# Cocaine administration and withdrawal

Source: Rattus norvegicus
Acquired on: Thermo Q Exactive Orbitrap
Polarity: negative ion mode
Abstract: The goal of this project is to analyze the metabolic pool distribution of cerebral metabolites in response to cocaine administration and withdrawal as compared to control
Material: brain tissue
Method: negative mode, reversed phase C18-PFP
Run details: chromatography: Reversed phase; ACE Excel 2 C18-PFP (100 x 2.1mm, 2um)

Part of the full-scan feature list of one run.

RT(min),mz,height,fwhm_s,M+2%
2.93,783.3,8.3e4,2,-
2.93,898.0,7.8e4,2,-
2.94,245.1,3.8e5,2,2
2.94,605.9,1.7e5,2,-
2.94,491.0,6.7e4,2,12
2.94,607.9,6.3e4,2,-
2.95,720.9,2.5e5,3,-
2.95,723.0,1.8e5,3,21
2.96,745.2,4.8e4,3,27
2.96,743.2,4.7e4,3,-
3.00,735.9,7.0e4,2,-
3.01,255.1,6.9e5,2,2
3.01,751.0,2.5e5,2,19
3.01,375.2,5.7e4,2,-
3.01,750.3,3.7e4,3,-
3.02,528.3,3.7e4,2,-
3.08,971.0,7.1e4,3,-
3.08,265.1,2.5e5,2,6
3.10,293.1,7.1e4,2,8
3.13,226.1,1.2e5,2,-
3.14,619.4,4.8e4,4,10
3.14,228.1,3.9e4,2,-
3.14,242.0,9.0e5,2,-
3.14,244.0,8.5e5,2,1
3.14,486.8,3.3e5,2,-
3.14,484.8,1.8e5,2,-
3.14,488.7,1.7e5,2,-
3.14,509.0,8.2e4,2,-
3.14,506.9,4.4e4,4,-
3.14,511.0,4.3e4,3,8
3.14,998.7,3.8e4,1,-
3.15,528.2,1.7e5,2,6
3.28,337.1,1.2e5,2,4
3.42,935.2,7.0e4,2,8
3.46,952.2,5.7e4,3,-
3.46,936.9,4.8e4,2,22
3.46,596.9,4.3e4,4,-
3.47,895.1,6.3e5,2,2
3.47,596.6,1.0e5,2,1
3.47,896.6,5.7e4,3,-
3.47,824.8,4.8e4,3,-
3.47,936.5,4.3e4,3,-
3.49,329.3,4.4e4,2,-
3.53,723.4,1.7e5,2,-
3.53,964.5,6.2e4,2,-
3.53,578.5,5.2e4,2,-
3.54,619.1,5.9e4,2,-
3.55,774.0,1.2e5,2,-
3.58,748.1,5.6e4,3,-
3.60,799.1,5.7e4,3,-
3.60,798.5,4.5e4,3,-
3.62,451.4,1.2e5,2,5
3.62,513.1,9.4e4,2,7
3.67,410.3,3.8e4,2,9
3.68,856.8,3.9e4,2,-
3.69,915.7,4.6e4,3,6
3.70,933.8,4.5e4,3,-
3.71,726.8,5.2e4,3,-
3.74,806.0,4.5e4,3,-
3.75,997.8,4.5e4,3,-
3.79,830.9,3.7e4,1,-
3.81,820.2,3.9e4,2,-
3.82,615.0,1.0e5,2,-
3.82,869.5,6.5e4,2,16
3.83,457.2,6.1e4,2,14
3.83,888.3,3.9e4,3,-
3.84,665.8,1.1e5,2,-
3.84,887.8,4.3e4,3,-
3.87,762.6,5.6e4,2,-
3.88,609.9,4.4e4,2,-
3.89,650.5,4.0e4,2,-
3.89,813.3,3.9e4,2,-
3.92,596.9,1.7e5,2,-
3.92,796.2,9.1e4,2,-
3.93,647.7,6.1e4,3,-
3.93,863.9,5.6e4,2,-
3.96,680.4,9.7e4,4,-
3.96,907.4,5.5e4,3,-
3.97,731.1,3.7e4,3,-
4.03,766.5,6.3e4,2,-
4.08,158.2,2.5e6,2,1
4.08,157.3,5.0e5,2,-
4.09,156.2,6.6e4,2,-
4.12,487.3,9.4e5,2,5
4.12,243.2,2.7e5,2,-
4.12,509.3,1.3e5,2,9
4.12,975.4,1.2e5,2,16
4.12,997.4,7.0e4,2,17
4.13,444.3,5.0e4,2,-
4.13,283.2,1.8e5,2,3
4.18,444.3,1.4e5,2,-
4.21,471.4,3.6e4,3,-
4.22,446.3,5.7e4,2,6
4.24,414.3,4.6e4,3,-
4.26,804.2,8.0e4,3,-
4.31,549.4,4.4e4,2,9
4.40,285.2,4.3e5,2,3
4.40,142.2,3.9e4,2,-
4.46,471.3,8.0e4,2,7
4.46,309.2,7.7e4,2,10
